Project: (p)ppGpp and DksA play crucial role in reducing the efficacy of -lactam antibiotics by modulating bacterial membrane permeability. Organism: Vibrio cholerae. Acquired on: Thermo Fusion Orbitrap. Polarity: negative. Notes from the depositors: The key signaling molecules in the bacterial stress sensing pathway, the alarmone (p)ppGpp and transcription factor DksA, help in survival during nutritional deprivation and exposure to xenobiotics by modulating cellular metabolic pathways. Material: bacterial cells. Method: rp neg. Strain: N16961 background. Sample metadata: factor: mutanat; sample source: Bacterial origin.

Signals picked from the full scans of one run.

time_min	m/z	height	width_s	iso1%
4.65	91.0142	2.1e4	39	-
4.65	90.9931	1.6e4	19	-
4.65	92.9746	3.5e3	19	-
4.65	112.0038	3.4e3	25	-
4.65	135.0450	3.3e3	11	-
4.65	479.8686	3.3e3	16	-
4.65	146.9439	2.8e3	39	-
4.65	203.8863	2.8e3	27	-
4.65	142.9750	2.8e3	23	-
4.68	523.1686	2.5e4	5	-
4.68	208.9365	8.3e3	50	-
4.68	462.0672	7.8e3	14	-
4.68	102.9334	4.3e3	37	-
4.68	365.8493	3.8e3	34	-
4.68	317.8925	3.8e3	9	-
4.68	95.0249	3.1e3	25	-
4.68	137.8989	3.0e3	19	-
4.71	602.6716	7.3e3	11	-
4.71	387.8762	4.0e3	9	-
4.71	113.0002	3.0e3	27	-
4.71	297.8619	3.0e3	37	-
4.71	430.9284	2.3e3	11	-
4.74	262.9119	5.3e3	103	-
4.74	134.9878	4.7e3	39	-
4.74	426.0224	3.3e3	11	-
4.74	269.8380	3.3e3	23	-
4.77	561.5404	2.3e4	11	48
4.77	327.1176	1.3e4	12	-
4.77	408.8873	3.6e3	9	-
4.77	283.9134	3.3e3	19	-
4.80	132.8677	3.0e4	191	-
4.80	136.8629	9.4e3	41	-
4.80	199.8869	5.4e3	67	-
4.80	372.9019	4.6e3	27	-
4.80	375.8439	4.5e3	27	-
4.80	316.8747	4.2e3	34	-
4.80	589.1579	3.5e3	9	-
4.80	146.9828	3.4e3	23	-
4.80	146.0457	3.3e3	16	-
4.80	125.0243	3.2e3	25	-
